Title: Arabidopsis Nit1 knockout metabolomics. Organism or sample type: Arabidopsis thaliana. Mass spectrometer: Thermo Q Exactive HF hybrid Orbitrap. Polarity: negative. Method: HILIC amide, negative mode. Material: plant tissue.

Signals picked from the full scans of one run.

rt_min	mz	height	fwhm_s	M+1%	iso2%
8.99	272.089	2.2e5	3	-	-
8.99	544.146	2.2e5	4	-	-
9.00	267.072	1.9e6	3	11	-
9.00	231.932	1.0e6	15	-	-
9.00	133.042	3.6e5	4	-	-
9.00	187.941	3.1e5	15	-	-
9.00	330.068	2.3e5	3	-	-
9.00	87.007	4.5e5	5	-	-
9.00	391.055	3.1e5	5	-	-
9.01	249.055	9.1e5	3	7	-
9.02	404.105	1.3e6	3	14	-
9.03	146.965	1.1e6	3	-	-
9.03	217.992	7.2e5	3	-	-
9.03	87.007	4.6e5	5	-	-
9.03	630.114	2.4e5	2	30	-
9.04	323.029	3.3e6	5	9	2
9.05	113.035	5.1e5	4	3	-
9.05	213.078	3.2e5	21	-	-
9.07	485.164	2.6e6	2	22	4
9.07	224.067	1.0e6	3	10	-
9.07	566.115	9.9e5	3	23	4
9.07	507.146	6.5e5	3	22	-
9.07	480.148	4.3e5	3	20	-
9.07	60.519	2.3e5	3	-	-
9.08	264.060	6.4e5	4	13	-
9.08	327.056	5.6e5	4	-	-
9.08	91.002	1.9e6	2	-	-
9.08	276.073	8.0e5	3	9	-
9.08	146.045	7.9e5	6	-	-
9.09	101.023	5.2e5	3	-	-
9.09	100.932	2.5e5	4	-	-
9.10	146.965	1.4e6	2	-	-
9.10	217.992	8.6e5	3	6	-
9.11	87.007	8.1e5	2	-	-
9.11	111.008	3.5e5	4	-	-
9.12	133.026	3.5e5	1	-	-
9.13	91.002	1.8e6	3	-	-
9.13	114.018	1.1e6	1	-	-
9.13	250.093	2.9e5	3	-	-
9.13	208.054	2.5e5	3	-	-
9.14	364.082	2.2e5	2	-	-
9.14	114.019	2.2e6	1	3	-
9.14	128.034	1.9e6	1	-	-
9.14	268.086	5.9e5	3	-	-
9.15	207.051	3.0e6	3	-	-
9.15	147.029	2.6e6	7	-	-
9.15	128.034	2.5e6	4	-	-
9.15	134.016	2.2e6	8	-	-
9.15	168.980	2.2e6	3	-	-
9.15	134.042	1.6e6	3	-	-
9.15	91.058	1.5e6	3	-	-
9.15	87.007	1.4e6	3	-	-
9.15	225.004	1.2e6	6	-	-
9.15	193.035	1.2e6	4	6	22
9.15	129.018	1.1e6	5	-	-
9.15	233.151	1.0e6	3	6	-
9.15	290.069	9.6e5	3	8	-
9.15	251.041	8.9e5	3	-	-
9.15	71.012	8.7e5	6	-	-
9.15	234.025	8.4e5	3	-	-
9.15	175.024	8.1e5	4	-	-
9.15	239.077	7.5e5	4	-	-
9.15	209.030	7.4e5	3	-	-
9.15	303.024	7.2e5	3	-	-
9.15	177.040	6.9e5	6	-	-
9.15	111.008	6.7e5	3	-	-
9.15	101.023	5.8e5	9	-	-
9.15	100.932	5.4e5	6	-	-
9.15	89.023	5.4e5	21	-	-
9.15	353.019	5.1e5	2	-	-
9.15	131.613	4.8e5	3	-	-
9.15	132.447	4.6e5	3	-	-
9.15	453.221	4.5e5	2	-	-
9.15	274.105	3.9e5	2	-	-
9.15	442.070	3.8e5	3	-	-
9.15	231.955	3.7e5	3	-	-
9.15	163.024	3.6e5	10	-	-
9.15	173.008	3.4e5	10	-	-
9.15	130.195	3.4e5	3	-	-
9.15	133.902	3.3e5	3	-	-
9.15	385.045	3.0e5	2	-	-
9.15	321.083	2.7e5	2	-	-
9.15	143.975	2.7e5	4	-	-
9.15	117.015	2.6e5	3	-	-
9.15	323.008	2.5e5	4	-	-
9.15	241.047	2.4e5	3	-	-
9.15	415.056	2.3e5	3	-	-
9.15	105.018	2.3e5	7	-	-
9.15	75.007	2.3e5	3	-	-
9.15	474.147	2.2e5	3	-	-
9.16	307.115	1.4e6	3	10	-
9.16	314.038	5.4e5	2	-	-
9.16	325.057	5.1e5	3	-	-
9.16	308.992	3.4e5	3	-	-
9.16	371.029	2.4e5	2	-	-
9.16	130.196	2.3e5	3	-	-
9.17	91.002	1.8e6	3	-	-
9.17	213.078	4.0e5	11	-	-
9.18	195.099	2.2e5	8	-	-
9.19	548.184	2.5e6	2	20	-
9.19	217.008	1.5e6	11	-	-
9.19	461.152	1.4e6	2	15	-
9.19	262.057	1.3e6	2	11	-
9.19	297.083	6.6e5	2	-	-
9.19	189.051	5.9e5	2	-	-
9.19	271.050	5.1e5	9	9	-
9.19	88.987	2.9e5	14	-	-
9.19	551.203	2.5e5	2	-	-
9.19	272.958	2.5e5	9	-	-
9.20	478.142	1.2e6	2	22	-
9.20	254.070	1.1e6	2	-	-
9.20	275.089	2.7e5	2	-	-
9.20	499.131	2.3e5	3	-	-
9.20	308.099	2.2e5	13	-	-
9.20	132.058	4.6e5	4	-	-
9.20	152.001	3.2e5	2	-	-
9.21	274.105	7.2e5	3	-	-
9.22	182.012	3.0e6	3	5	4
9.23	236.023	2.3e6	4	7	5
9.23	233.078	4.1e5	2	-	-
9.23	132.987	2.2e5	5	-	-
9.24	172.061	9.6e5	2	8	-
9.24	207.014	9.0e5	7	-	-
9.24	358.056	5.4e5	3	13	37
9.24	315.097	2.5e5	9	-	-
9.24	387.057	2.3e5	3	-	-
9.26	146.965	7.9e5	5	-	-
9.27	473.152	2.4e5	2	-	-
9.28	91.002	2.0e6	11	4	-
9.31	217.058	2.9e5	4	-	-
9.32	146.965	9.1e5	3	-	-
9.32	245.054	8.8e5	8	-	-
9.32	217.991	3.3e5	8	-	-
9.32	168.042	1.9e6	14	5	-
9.34	128.034	2.2e6	36	-	-
9.34	219.062	8.1e5	2	-	-
9.34	96.968	4.4e5	5	-	-
9.34	318.077	3.8e5	2	13	-
9.34	168.077	3.4e5	3	-	-
9.34	191.067	3.1e5	2	-	-
9.35	587.172	2.9e5	4	-	-
9.35	496.179	2.8e5	3	24	-
9.36	474.147	1.9e6	3	19	4
9.36	439.086	6.6e5	3	13	-
9.36	377.086	6.6e5	3	12	26
9.36	475.131	5.9e5	3	18	-
9.36	537.168	4.5e5	3	19	-
9.36	507.157	3.8e5	3	23	-
9.36	455.102	3.0e5	3	-	-
9.36	570.181	2.3e5	3	28	-
9.37	89.023	4.0e5	4	-	-
9.37	300.049	3.3e5	6	6	-
9.38	293.045	3.1e5	2	20	-
9.39	355.089	2.1e5	3	16	-
9.39	88.039	6.8e5	5	-	-
9.39	133.040	2.3e5	2	-	-
9.40	131.082	1.9e6	1	6	-
9.40	356.171	2.6e5	3	-	-
9.41	91.002	2.0e6	33	-	-
9.41	236.100	7.5e5	3	-	-
9.41	174.101	3.3e5	3	-	-
9.41	347.216	3.2e5	2	-	-
9.41	584.324	3.0e5	2	25	55
9.41	241.092	3.0e5	3	-	-
9.41	258.082	2.5e5	3	-	-
9.42	133.019	2.8e5	11	-	-
9.42	299.096	2.8e5	3	-	-
9.46	566.158	1.0e6	3	19	5
9.46	549.168	7.7e5	3	23	-
9.46	112.985	6.0e5	4	-	-
9.48	245.054	6.1e5	13	7	-
9.48	101.023	5.7e5	7	-	-
9.48	89.023	4.3e5	11	-	-
9.49	145.097	1.5e6	2	6	-
9.49	88.039	4.6e5	7	-	-
9.49	132.986	2.1e5	5	-	-
9.51	133.019	2.2e5	17	-	-
9.51	241.012	1.1e6	2	7	-
9.51	207.014	4.7e5	10	-	-
9.51	334.126	4.0e5	2	12	-
9.51	96.968	4.0e5	6	-	-
9.51	225.004	3.4e5	14	12	-
9.52	259.023	3.1e6	3	7	2
9.52	344.000	2.6e5	4	-	-
9.54	273.038	5.8e5	2	8	-
9.54	131.082	4.7e5	2	-	-
9.54	133.008	2.2e5	10	-	-
9.55	201.088	3.1e5	3	11	-
9.55	132.984	2.5e5	13	-	-
9.59	566.158	3.8e5	3	20	-
9.60	217.992	1.0e6	18	-	-
9.61	280.029	2.9e5	17	11	-
9.62	112.984	6.8e5	16	-	-
9.64	258.039	1.5e6	2	7	-
9.64	342.088	9.8e5	3	12	3
9.66	404.105	1.7e6	3	13	4
9.66	387.115	5.1e5	3	17	3
9.66	101.023	5.4e5	9	5	-
9.66	536.147	4.0e5	2	18	-
9.66	250.018	3.0e5	18	-	-
9.67	89.023	3.0e5	9	-	-
9.67	100.932	2.3e5	12	-	-
9.68	260.089	4.3e5	2	12	-
9.69	325.078	6.8e5	3	13	2
9.69	254.015	5.6e5	19	-	-
9.69	175.024	5.3e5	22	7	-
9.69	566.158	4.0e5	3	20	-
9.69	248.922	2.8e5	17	-	-
9.69	419.107	2.3e5	3	15	-
9.70	276.989	8.6e5	4	5	3
9.70	289.033	2.8e5	5	-	-
9.71	243.899	1.1e6	7	-	-
9.71	259.023	9.6e5	6	7	3
9.71	147.029	8.4e5	5	-	-
9.71	245.895	4.3e5	7	-	-
9.74	302.136	2.5e5	12	14	-
9.75	101.023	3.9e5	3	-	-
9.76	422.088	8.8e5	2	17	5
9.76	174.955	3.1e5	22	-	-
9.76	244.897	5.1e5	3	-	-
9.77	418.084	1.2e6	2	-	-
9.77	500.102	1.2e6	2	19	-
9.78	100.932	3.8e5	2	-	-
9.78	148.968	2.8e5	1	-	-
9.80	132.980	2.8e6	2	-	-
9.80	263.931	2.6e5	2	-	-
9.80	161.454	4.0e5	8	-	-
9.80	177.972	3.3e5	4	-	-
9.80	728.881	3.3e5	7	-	-
9.80	267.534	2.6e5	4	-	-
9.81	68.239	2.5e6	7	-	-
9.81	68.241	1.4e6	7	-	-
9.81	102.988	1.1e6	6	-	-
9.81	616.900	1.1e6	7	-	-
9.81	472.925	8.1e5	6	-	-
9.81	162.979	7.5e5	8	-	-
9.81	68.739	6.9e5	8	-	-
9.81	473.926	6.1e5	5	-	-
9.81	68.490	5.9e5	8	-	-
9.81	729.883	3.8e5	5	-	-
9.81	156.557	3.8e5	2	-	-
9.81	96.735	3.8e5	6	-	-
9.81	68.491	2.2e5	8	-	-
9.82	70.997	2.2e6	2	-	-
9.82	86.993	1.8e6	8	9	18
9.82	614.901	1.5e6	6	-	-
9.82	615.902	1.1e6	6	-	-
9.82	617.900	8.3e5	4	53	-
9.82	731.881	4.4e5	3	-	-
9.82	68.740	4.0e5	8	-	-
9.82	71.998	3.6e5	4	-	-
9.82	72.995	3.3e5	4	-	-
9.82	586.906	3.3e5	6	48	56
9.83	259.023	1.1e6	3	-	-
9.83	278.550	2.8e5	5	-	-
9.84	70.997	2.0e6	4	-	-
9.84	401.035	1.5e6	2	-	-
9.84	515.015	1.3e6	2	-	-
9.84	131.978	5.7e5	5	-	-
9.84	358.945	5.1e5	7	-	-
9.84	730.881	4.6e5	5	-	-
9.84	326.997	3.5e5	2	-	-
9.84	360.941	3.3e5	6	-	-
9.85	176.969	1.9e6	8	-	-
9.85	474.923	5.3e5	6	50	-
9.85	158.429	3.8e5	3	-	-
9.85	161.012	3.5e5	4	-	-
9.85	391.937	3.3e5	6	-	-
9.85	160.015	2.4e5	6	-	-
9.85	159.530	4.6e5	3	-	-
9.85	274.045	3.0e5	5	-	-
9.85	271.723	2.9e5	3	-	-
9.85	274.204	2.7e5	2	-	-
9.86	159.016	2.1e6	4	-	-
9.86	303.912	4.9e5	2	-	-
9.86	158.427	4.4e5	6	-	-
9.86	156.558	3.2e5	6	-	-
9.86	263.931	2.9e5	4	-	-
9.86	519.909	2.5e5	6	-	-
9.86	228.969	2.4e5	7	-	-
9.87	517.910	4.2e5	7	-	-
9.87	158.991	3.5e5	12	-	-
9.87	189.931	2.9e5	2	-	-
9.87	158.988	1.0e6	7	-	-
9.87	272.982	6.2e5	7	-	-
9.87	148.949	4.5e5	8	-	-
9.87	359.946	2.6e5	7	-	-
9.88	177.965	2.2e6	8	-	-
9.88	158.971	1.9e6	8	-	-
9.88	403.930	1.3e6	12	-	-
9.88	261.954	7.1e5	3	-	-
9.88	147.973	6.0e5	8	-	-
9.88	132.922	2.9e5	3	-	-
9.89	158.942	1.8e6	6	-	-
9.89	70.997	1.8e6	5	-	-
9.89	262.930	1.1e6	12	-	-
9.89	264.928	7.5e5	8	11	-
9.89	404.931	5.7e5	12	-	-
9.89	72.487	5.0e5	12	-	-
9.89	158.965	4.6e5	8	-	-
9.89	72.488	3.4e5	8	-	-
9.89	150.946	2.2e5	11	-	-
9.90	115.988	2.8e6	2	-	-
9.90	293.944	9.0e5	9	-	-
9.90	273.045	7.0e5	4	-	-
9.90	405.927	5.7e5	12	44	-
9.90	518.911	2.5e5	6	-	-
9.90	161.456	2.5e5	8	-	-
9.91	293.952	3.1e5	6	-	-
9.91	158.993	2.6e5	7	-	-
9.91	226.966	2.2e5	14	-	-
9.92	91.002	1.8e6	2	-	-
9.92	115.991	4.5e5	4	-	-
9.93	263.952	2.6e5	5	-	-
9.95	289.930	3.3e5	6	-	-
9.95	96.959	2.2e5	2	-	-
9.96	263.931	2.9e5	4	-	-
9.98	100.932	4.9e5	12	-	-
9.98	418.043	3.5e5	5	-	-
9.98	116.927	2.3e5	10	-	-
9.99	606.075	2.3e5	2	-	-
10.00	133.013	5.1e5	4	-	-
10.00	165.939	4.7e5	6	-	-
10.00	324.105	4.1e5	2	19	-
10.01	302.136	2.0e6	3	12	-
10.01	279.920	7.5e5	10	22	-
10.01	284.125	3.1e5	3	-	-
10.01	164.963	2.6e5	8	-	-
10.01	165.040	2.5e5	14	-	-
10.01	167.936	2.4e5	5	-	-
10.03	148.968	5.0e5	8	12	-
10.03	323.930	4.6e5	6	-	-
10.03	281.918	4.1e5	10	23	19
10.04	132.029	2.8e5	11	-	-
10.04	310.934	2.6e5	9	-	-
10.05	112.984	3.9e5	10	-	-
10.06	133.013	5.6e5	4	-	-
10.06	209.892	3.2e5	5	-	-
10.06	112.936	2.9e5	3	-	-
10.06	209.958	2.6e5	4	-	-
10.07	182.929	1.0e6	6	12	45
10.07	254.015	4.9e5	7	9	-
10.07	186.863	2.8e5	5	-	-
10.10	128.034	1.8e6	14	-	-
10.10	240.902	1.2e6	4	-	-
10.10	214.880	1.2e6	3	-	-
10.10	213.883	9.7e5	5	-	-
10.10	241.899	8.9e5	3	-	-
10.10	187.860	7.2e5	3	-	-
10.10	101.023	5.7e5	14	-	-
10.10	197.852	4.2e5	2	-	-
10.10	189.858	4.1e5	4	-	-
10.10	223.912	3.8e5	7	-	-
10.10	195.855	3.3e5	3	-	-
10.10	224.908	3.2e5	6	-	-
10.10	215.880	3.1e5	4	-	-
10.10	216.876	2.8e5	4	-	-
10.10	243.899	2.1e5	3	-	-
10.11	91.002	2.1e6	17	-	-
10.11	322.917	1.4e6	1	-	-
10.11	197.889	3.4e5	3	-	-
10.11	402.917	3.1e5	1	-	-
10.11	173.925	2.2e5	10	-	-
10.11	208.936	2.0e6	2	-	-
10.11	305.927	1.8e6	4	11	-
10.12	130.965	1.5e6	3	-	-
10.13	621.822	2.7e5	3	-	-
10.14	325.897	6.8e5	6	-	-
10.14	500.353	6.5e5	4	60	-
10.14	630.311	6.4e5	4	-	-
10.14	548.853	6.2e5	5	-	-
10.14	235.926	3.5e5	3	-	-
10.14	437.868	3.4e5	4	-	-
10.14	195.938	3.3e5	7	-	-
10.14	452.866	3.2e5	6	-	-
10.14	760.270	2.3e5	6	-	-
10.15	418.895	3.0e6	6	21	12
10.15	499.851	3.0e6	5	13	18
10.15	629.810	2.9e6	4	16	-
10.15	76.228	2.9e6	6	-	-
10.15	568.824	1.7e6	5	17	-
10.15	76.230	1.5e6	6	-	-
10.15	824.748	1.4e6	4	20	19
10.15	182.945	1.2e6	9	-	-
10.15	565.332	1.0e6	4	-	-
10.15	108.718	9.4e5	5	-	-
10.15	62.759	7.6e5	5	-	-
10.15	86.975	7.2e5	8	-	-
10.15	581.821	5.3e5	6	-	-
10.15	108.720	5.0e5	5	-	-
10.15	698.782	3.9e5	4	-	-
10.15	323.909	3.4e5	5	-	-
10.15	889.726	3.2e5	2	-	-
10.15	298.512	2.9e5	4	-	-
10.15	141.208	2.3e5	5	-	-
10.16	759.769	8.0e5	3	-	-
10.16	172.160	2.8e5	2	-	-
10.16	130.965	3.0e6	8	-	-
10.16	118.965	1.7e6	6	-	-
10.16	312.904	1.1e6	5	-	-
